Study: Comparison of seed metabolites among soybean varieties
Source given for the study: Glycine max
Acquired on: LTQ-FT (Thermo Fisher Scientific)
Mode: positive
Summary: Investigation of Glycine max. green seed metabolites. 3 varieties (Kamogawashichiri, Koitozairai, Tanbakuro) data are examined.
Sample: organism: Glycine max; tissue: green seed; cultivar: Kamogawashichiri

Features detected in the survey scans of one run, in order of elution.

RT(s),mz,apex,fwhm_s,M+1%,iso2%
2288,532.329,7.3e3,15,40,-
2291,515.322,5.6e4,15,18,4
2291,1046.663,1.8e4,11,66,25
2291,1252.823,1.2e4,15,62,26
2291,1011.627,1.1e4,9,50,-
2291,515.333,9.4e3,13,-,-
2291,515.341,7.3e3,15,-,-
2295,1119.726,1.4e4,670,37,-
2297,235.180,1.8e4,20,-,-
2299,478.293,1.4e4,12,34,-
2321,235.180,1.7e4,54,-,-
2325,380.032,9.6e3,187,-,-
2328,515.322,1.8e4,12,18,-
2328,532.348,1.0e4,12,33,-
2330,761.448,7.3e3,12,48,-
2347,738.529,8.5e3,207,-,-
2351,738.507,6.6e4,205,45,-
2361,235.180,1.7e4,21,-,-
2363,738.471,7.4e3,200,-,-
2368,740.514,8.0e3,172,-,-
2375,235.180,1.7e4,47,-,-
2392,235.181,1.2e4,9,-,-
2403,235.181,1.4e4,9,21,-
2406,709.481,7.8e3,446,-,-
2415,235.180,1.8e4,22,-,-
2447,534.364,1.4e4,14,16,-
2447,517.337,1.0e4,14,-,-
2447,499.327,8.3e3,14,46,-
2452,454.293,1.1e4,15,-,-
2454,520.350,1.4e4,27,-,-
2454,521.354,1.1e4,17,10,-
2454,260.165,9.1e3,6,41,-
2456,520.340,2.2e5,17,32,3
2456,520.322,2.8e4,20,22,-
2456,1039.671,8.5e3,13,54,20
2458,260.166,9.3e3,17,39,-
2469,235.180,1.7e4,52,15,-
2474,380.032,9.4e3,103,-,-
2485,235.180,1.7e4,33,13,-
2488,378.036,1.2e4,14,-,-
2488,745.502,7.2e3,554,-,-
2513,235.181,1.5e4,11,-,-
2528,235.181,1.4e4,10,-,-
2533,520.340,6.1e4,22,37,2
2533,520.322,8.1e3,24,29,-
2548,583.415,8.6e3,33,-,-
2559,235.180,1.6e4,21,-,-
2575,235.180,1.7e4,33,-,-
2589,378.035,1.5e4,268,24,-
2599,235.180,1.5e4,36,-,-
2602,775.536,1.6e4,58,-,-
2602,736.492,1.2e4,101,-,-
2602,1132.741,8.3e3,502,-,-
2604,613.483,3.8e4,55,37,6
2604,937.589,7.0e3,52,-,-
2610,376.038,1.7e4,362,14,-
2610,776.539,8.3e3,55,-,-
2617,954.615,1.2e4,60,-,-
2617,380.032,9.9e3,131,-,-
2625,1133.745,7.1e3,426,-,-
2638,235.181,1.5e4,10,-,-
2638,380.032,8.7e3,13,-,-
2651,235.180,1.7e4,42,14,-
2657,338.342,1.2e4,64,22,-
2660,235.180,1.6e4,27,-,-
2679,380.032,9.2e3,52,-,-
2684,235.180,1.7e4,27,-,-
2703,708.468,7.0e3,446,-,-
2712,235.180,1.6e4,19,-,-
2712,1139.653,1.4e4,587,67,-
2714,380.032,9.6e3,61,21,-
2745,235.181,1.5e4,11,16,-
2751,235.180,1.6e4,39,15,-
2751,1123.677,1.4e4,291,60,-
2751,707.465,1.2e4,307,-,-
2779,378.035,9.5e3,17,-,-
2788,235.180,1.5e4,31,-,-
2807,1132.741,9.0e3,330,-,-
2810,380.032,1.0e4,47,18,-
2810,810.415,9.3e3,398,-,-
2824,235.180,1.7e4,33,17,-
2864,391.284,2.5e4,42,21,-
2882,378.035,1.4e4,313,-,-
2890,235.180,1.8e4,80,-,-
2893,1133.745,8.0e3,324,-,-
2896,235.181,1.7e4,11,-,-
2896,741.526,8.4e3,157,25,-
2912,740.523,1.9e4,148,-,-
2923,235.180,1.6e4,74,17,-
2958,235.181,1.5e4,11,-,-
2997,235.180,1.6e4,39,-,-
3017,810.917,7.2e3,396,-,-
3028,235.180,1.7e4,53,-,-
3078,235.180,1.7e4,45,17,-
3084,235.181,1.5e4,12,21,-
3112,1119.725,1.1e4,464,32,-
3115,235.180,1.7e4,20,-,-
3123,1118.722,1.6e4,556,-,-
3126,376.038,1.8e4,621,-,-
3137,235.180,1.7e4,25,12,-
3137,1102.701,7.5e3,481,-,-
3143,378.035,1.5e4,168,-,-
3143,380.032,1.1e4,426,-,-
3145,235.180,1.7e4,68,12,-
3167,1101.698,1.1e4,481,-,-
3178,235.181,1.6e4,10,-,-
3183,871.574,4.2e4,212,70,24
3224,235.180,1.6e4,33,-,-
3243,282.279,2.5e4,18,17,-
3245,1123.676,2.7e4,599,-,-
3245,235.180,1.6e4,34,-,-
3258,235.181,1.5e4,11,-,-
3277,380.032,8.5e3,36,-,-
3280,235.180,1.6e4,19,-,-
3280,714.552,1.5e4,39,59,15
3291,235.181,1.2e4,11,-,-
3297,613.483,1.4e4,30,41,5
3302,1132.741,1.7e4,163,78,33
3310,235.180,1.7e4,48,16,-
3313,1124.679,1.7e4,599,-,-
3353,235.181,1.4e4,12,-,-
3353,378.035,1.3e4,137,-,-
3393,235.180,1.4e4,14,-,-
3395,714.552,1.5e4,18,49,14
3398,1139.653,3.6e4,104,-,-
3401,773.349,2.3e5,8,7,-
3401,773.749,1.3e5,8,-,-
3401,1008.963,9.5e4,8,24,-
3401,1008.711,7.6e4,6,102,-
3401,784.352,6.3e4,14,-,-
3401,807.370,5.0e4,8,-,-
3401,1009.463,5.0e4,8,-,-
3401,807.571,4.3e4,8,-,-
3401,807.771,4.3e4,6,-,-
3401,1008.461,3.9e4,6,-,-
3401,966.500,3.3e4,8,-,-
3401,1287.577,3.0e4,6,256,-
3401,966.405,2.5e4,8,109,-
3401,1306.919,2.3e4,8,143,-
3401,784.978,2.2e4,10,-,-
3401,773.066,1.9e4,8,110,-
3401,980.476,1.8e4,12,86,-
3401,1345.279,1.5e4,10,-,-
3401,806.969,1.4e4,8,-,-
3401,1008.999,1.3e4,10,-,-
3401,966.053,1.1e4,10,125,-
3401,785.335,9.7e3,10,-,-
3401,807.525,7.4e3,8,-,-
3402,966.435,2.5e5,8,12,-
3402,966.184,2.4e5,8,103,-
3402,773.149,1.8e5,8,27,-
3402,784.753,1.7e5,10,12,-
3402,980.691,1.6e5,8,65,-
3402,980.440,1.5e5,10,84,-
3402,773.550,1.4e5,10,-,-
3402,784.954,1.4e5,10,-,-
3402,966.935,1.2e5,8,5,-
3402,784.554,1.2e5,10,28,-
3402,965.934,1.0e5,8,-,-
3402,785.154,8.7e4,10,-,-
3402,773.949,7.5e4,8,-,-
3402,980.189,7.0e4,8,-,-
3402,772.949,6.9e4,10,-,-
3402,785.354,6.1e4,10,-,-
3402,773.308,3.5e4,8,-,-
3402,807.170,2.9e4,8,56,-
3402,773.108,2.7e4,8,49,-
3402,784.712,2.3e4,8,-,-
3402,807.973,2.3e4,8,-,-
3402,773.373,2.1e4,10,-,-
3402,784.512,1.6e4,8,-,-
3402,773.775,1.1e4,10,-,-
3402,981.162,8.1e3,8,-,-
3402,1008.893,7.7e3,8,-,-
3402,483.203,7.6e3,8,-,-
3402,1008.926,7.3e3,8,-,-
